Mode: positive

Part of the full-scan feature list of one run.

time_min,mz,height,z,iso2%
15.19,184.985,1.3e2,-,-
15.19,113.019,9.6e1,-,-
15.22,591.219,3.2e2,1,-
15.22,143.963,1.3e2,-,-
15.26,589.203,3.0e2,1,-
15.26,111.525,1.6e2,-,-
15.28,182.966,1.0e2,-,-
15.31,593.231,2.5e3,1,11
15.32,141.984,1.1e2,-,-
15.42,334.299,9.9e1,-,-
15.49,182.966,9.0e1,-,-
15.51,441.293,1.9e2,-,-
15.51,423.285,1.1e2,-,-
15.57,593.238,2.9e2,1,-
15.59,600.380,1.7e2,-,-
15.59,600.374,1.8e2,-,-
15.59,617.374,1.3e2,-,-
15.59,143.964,8.6e1,-,-
15.61,599.365,1.1e2,-,-
15.62,141.963,1.1e2,-,-
15.64,937.505,1.1e2,-,-
15.78,393.199,8.9e1,-,-
15.79,395.202,3.3e2,1,-
15.80,607.383,1.2e2,1,-
15.81,397.191,1.6e2,-,-
15.81,564.510,9.0e1,-,-
15.94,813.448,1.4e2,-,-
15.95,813.456,1.4e2,-,-
15.96,578.526,9.2e1,1,-
15.97,284.282,7.3e2,-,-
15.99,600.372,2.1e2,-,-
15.99,599.373,1.5e2,-,-
16.01,665.336,2.5e2,-,-
16.03,367.264,8.0e2,1,-
16.03,349.259,2.1e2,1,-
16.03,389.245,1.3e2,-,-
16.03,310.279,2.0e3,-,-
16.03,311.297,1.0e3,1,-
16.03,293.272,1.7e2,-,-
16.07,594.558,8.6e1,-,-
16.07,580.540,8.4e1,-,-
16.10,606.547,8.6e1,-,-
16.14,566.527,8.6e1,1,-
16.18,336.306,1.1e3,-,-
16.18,337.315,3.4e2,1,-
16.18,319.287,2.7e2,-,-
16.30,606.244,3.5e2,-,-
16.31,607.247,7.9e2,1,12
16.31,606.239,3.4e2,-,-
16.31,629.228,1.9e2,-,-
16.43,611.141,1.2e2,-,-
16.46,610.143,1.8e2,-,-
16.48,607.253,1.2e2,1,-
16.48,813.445,1.1e2,-,-
16.52,324.316,1.6e2,-,-
16.64,101.076,1.5e2,-,-
16.65,391.262,6.2e2,1,-
16.65,803.479,4.8e2,1,16
16.65,149.025,1.9e2,-,-
16.65,279.151,9.1e1,-,-
16.66,413.239,1.5e3,-,-
16.66,414.248,4.9e2,1,-
16.68,393.277,3.3e2,1,-
16.78,550.144,1.3e2,1,38
16.79,536.127,1.7e3,1,43
16.79,541.084,8.0e2,1,36
16.79,544.080,1.3e2,1,-
16.79,519.106,9.0e1,-,-
16.79,539.128,2.6e2,1,-
16.96,952.512,9.0e1,1,-
16.96,957.477,4.3e2,1,-
16.99,266.163,1.7e2,-,-
16.99,341.515,1.2e2,-,-
17.00,675.626,3.9e3,1,12
17.00,338.857,1.7e3,-,-
17.00,338.755,1.4e3,-,-
17.00,340.013,8.8e2,-,-
17.00,321.299,7.5e2,1,-
17.00,340.765,6.5e2,-,-
17.00,339.120,6.3e2,-,-
17.00,406.304,4.9e2,1,11
17.00,339.637,4.0e2,-,-
17.00,341.284,3.4e2,-,-
17.00,340.909,3.1e2,-,-
17.00,341.142,2.7e2,-,-
17.00,340.151,2.5e2,-,-
17.00,340.256,2.4e2,-,-
17.00,360.306,1.7e2,-,-
17.00,339.498,1.6e2,-,-
17.00,613.438,1.6e2,-,-
17.00,266.166,1.5e2,-,-
17.01,339.870,4.9e2,-,-
17.01,250.170,3.6e2,1,-
17.01,697.610,1.5e2,1,23
17.01,303.290,1.0e2,-,-
17.01,341.664,8.9e1,-,-
17.01,954.536,5.3e2,1,21
17.01,312.312,4.1e2,1,-
17.01,228.189,1.8e2,-,-
17.01,614.463,9.3e1,-,-
17.02,959.490,3.0e3,1,18
17.04,893.413,2.0e2,1,-
17.04,962.485,1.8e2,-,-
17.04,1028.468,1.3e2,1,-
17.05,933.442,3.3e2,1,23
17.07,853.387,1.9e2,1,16
17.07,419.294,1.5e2,-,-
17.11,685.385,2.6e2,1,-
17.11,764.475,1.1e2,-,-
17.12,750.462,1.3e2,1,-
17.12,763.458,1.1e2,-,-
17.15,592.535,8.6e1,1,-
17.17,441.274,2.8e2,1,-
17.23,620.569,8.9e1,-,-
17.23,622.578,9.1e1,-,-
17.26,226.946,9.8e1,-,-
17.31,621.390,4.5e2,1,-
17.34,580.541,8.6e1,-,-
17.34,608.566,8.8e1,-,-
17.38,226.949,1.0e2,-,-
17.40,622.392,1.6e2,-,-
17.43,798.459,4.3e3,1,9
17.43,792.500,1.3e3,-,-
17.43,821.475,3.4e2,1,20
17.44,771.404,1.2e3,1,14
17.44,731.379,8.3e2,1,-
17.44,793.491,7.0e2,-,-
17.44,691.352,6.6e2,1,-
17.44,1571.898,4.9e2,1,56
17.44,613.438,4.5e2,-,-
17.44,865.434,4.3e2,1,-
17.44,753.347,3.6e2,1,-
17.44,614.453,2.2e2,-,-
17.44,813.422,1.5e2,-,-
17.44,833.401,1.5e2,-,-
17.44,904.436,1.4e2,1,-
17.44,766.442,1.4e2,1,-
17.44,845.503,1.1e2,-,-
17.44,814.437,8.5e1,-,-
17.44,622.581,8.4e1,-,-
17.45,726.411,1.0e2,-,-
17.45,1021.555,1.9e2,-,-
17.51,265.955,8.4e1,-,-
17.52,594.555,9.3e1,-,-
17.52,608.564,9.1e1,-,-
17.60,467.072,1.0e3,1,36
17.61,144.984,2.8e2,-,-
17.61,146.981,1.3e2,-,-
17.67,566.848,1.7e2,-,-
17.67,158.965,1.6e2,-,-
17.67,770.792,1.6e2,-,-
17.67,498.871,1.5e2,-,-
17.68,362.910,1.6e2,-,-
17.69,226.946,3.3e2,-,-
17.69,838.777,1.3e2,-,-
17.69,906.753,1.3e2,-,-
17.70,430.890,2.7e2,-,-
17.70,634.836,1.7e2,1,-
17.70,974.736,9.8e1,-,-
17.70,1042.716,9.5e1,-,-
17.71,702.812,1.8e2,1,-
17.71,265.955,1.2e2,-,-
17.72,634.830,1.6e2,1,-
17.79,265.950,1.1e2,-,-
17.81,490.786,8.4e2,-,-
17.81,486.790,5.1e2,-,-
17.81,449.765,4.0e2,-,-
17.81,494.780,2.4e2,-,-
17.81,527.815,2.2e2,-,-
17.81,484.797,1.1e2,-,-
17.82,149.957,2.4e2,-,-
17.82,447.771,1.2e2,-,-
17.83,223.986,1.4e2,-,-
17.83,341.900,1.3e2,-,-
17.83,115.970,1.2e2,-,-
17.83,300.881,1.1e2,-,-
17.83,421.774,8.7e1,-,-
17.83,284.902,8.6e1,-,-
17.83,182.966,2.8e2,-,-
17.83,243.877,1.8e2,-,-
17.83,258.872,1.7e2,-,-
17.83,270.877,9.3e1,-,-
17.83,274.854,8.5e1,-,-
17.87,213.887,9.6e1,-,-
17.88,282.900,1.3e2,-,-
17.89,241.876,4.9e2,1,-
17.94,158.961,4.6e2,-,-
17.94,111.980,1.2e2,-,-
17.94,130.969,2.7e2,-,-
17.94,128.955,1.9e2,-,-
17.95,110.022,1.9e2,-,-
17.96,182.981,2.0e2,-,-
17.97,154.990,1.9e2,-,-
18.04,113.965,5.9e2,-,-
18.15,141.958,6.3e2,-,-
18.16,154.987,9.0e1,-,-
18.20,246.857,1.3e2,-,-
18.22,128.954,8.9e1,-,-
18.77,158.962,9.9e1,-,-
